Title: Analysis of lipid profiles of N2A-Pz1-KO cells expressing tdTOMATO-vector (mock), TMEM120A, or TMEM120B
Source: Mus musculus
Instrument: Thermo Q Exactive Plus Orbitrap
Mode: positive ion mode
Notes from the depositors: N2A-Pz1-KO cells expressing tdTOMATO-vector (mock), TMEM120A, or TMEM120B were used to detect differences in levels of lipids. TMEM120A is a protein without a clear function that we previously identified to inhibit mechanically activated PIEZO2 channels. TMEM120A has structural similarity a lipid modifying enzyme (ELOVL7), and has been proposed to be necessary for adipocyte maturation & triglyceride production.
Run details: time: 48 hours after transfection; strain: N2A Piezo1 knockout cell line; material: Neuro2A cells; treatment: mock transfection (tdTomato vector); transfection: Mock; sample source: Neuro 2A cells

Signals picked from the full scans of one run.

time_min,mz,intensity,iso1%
11.37,315.2890,9.5e4,-
11.37,437.3232,8.4e4,-
11.38,324.2893,3.7e5,-
11.38,409.3095,2.8e5,-
11.38,337.1041,2.3e5,-
11.38,450.3783,1.6e5,29
11.38,417.3358,1.3e5,-
11.38,449.3020,1.1e5,-
11.38,364.2864,8.2e4,-
11.38,650.4383,8.0e4,43
11.39,329.2446,3.1e5,-
11.39,458.3987,2.1e5,-
11.39,383.3625,2.0e5,27
11.39,776.5796,1.8e5,-
11.39,885.3666,1.7e5,57
11.39,372.2926,1.6e5,26
11.39,433.3517,9.9e4,30
11.39,427.3202,9.2e4,-
11.39,431.2452,7.7e4,-
11.40,386.3430,6.6e5,22
11.40,772.6134,5.0e5,-
11.40,375.1562,3.4e5,26
11.40,735.4992,1.8e5,-
11.40,401.3732,1.5e5,26
11.40,390.3020,1.2e5,-
11.40,756.4776,1.1e5,52
11.40,366.2862,8.8e4,-
11.40,391.2983,4.4e5,25
11.40,902.3935,2.0e5,54
11.40,385.3465,2.0e5,-
11.40,560.3941,2.0e5,41
11.40,320.2919,9.1e4,-
11.40,410.3127,7.8e4,-
11.41,710.5322,5.0e5,41
11.41,678.5059,2.9e5,47
11.41,565.3494,1.0e5,-
11.41,439.3186,8.6e4,-
11.41,365.2659,8.5e4,-
11.41,343.2840,7.7e4,-
11.42,732.5143,2.4e5,43
11.42,367.3354,1.5e5,31
11.42,304.2606,1.3e5,-
11.42,464.3341,8.1e4,-
11.42,330.2479,8.1e4,-
11.43,332.2919,6.0e5,24
11.43,773.6169,1.8e5,-
11.43,774.5634,1.8e5,63
11.43,442.3521,1.5e5,26
11.43,335.2551,1.4e5,-
11.43,863.4882,1.2e5,43
11.43,397.2709,7.6e4,-
11.44,558.3525,6.9e5,30
11.44,407.2934,5.9e5,25
11.44,337.2708,5.0e5,22
11.44,841.5064,4.4e5,47
11.44,383.3302,3.5e5,30
11.44,365.1354,2.6e5,-
11.44,524.3941,1.3e5,33
11.44,325.2924,1.0e5,-
11.45,404.3729,1.9e5,-
11.46,461.3983,2.3e5,35
11.46,482.4199,2.0e5,29
11.46,406.2970,1.5e5,24
11.46,721.5200,1.4e5,-
11.46,774.5250,1.4e5,-
11.46,478.1774,8.0e4,-
11.47,487.3752,3.2e5,30
11.47,446.3464,1.2e5,-
11.47,477.3933,8.0e4,36
11.47,729.5908,2.1e5,24
11.47,302.2144,1.6e5,-
11.47,355.3678,1.1e5,-
11.48,383.2130,9.9e4,35
11.48,552.4982,8.1e4,-
11.49,430.3694,1.1e5,33
11.50,728.5874,5.3e5,-
11.50,460.3627,5.0e5,29
11.50,604.4329,1.9e5,35
11.50,392.3728,1.7e5,-
11.50,311.3053,1.7e5,22
11.50,516.4255,1.3e5,-
11.50,510.4512,1.1e5,42
11.51,459.3251,1.5e5,-
11.51,355.2839,1.3e5,-
11.51,580.3345,9.8e4,-
11.51,365.3133,8.2e4,-
11.51,678.3968,8.2e4,-
11.51,367.2450,7.9e4,-
11.51,554.4045,7.5e4,-
11.52,425.3045,3.2e5,33
11.53,357.3471,5.1e5,22
11.53,379.3290,1.7e5,-
11.53,766.4855,9.8e4,51
11.53,362.2895,3.5e5,21
11.53,748.5481,1.5e5,47
11.53,447.2864,1.4e5,-
11.53,736.5480,1.3e5,43
11.53,704.5214,8.4e4,39
11.54,502.4097,3.2e5,29
11.54,488.3938,1.0e5,-
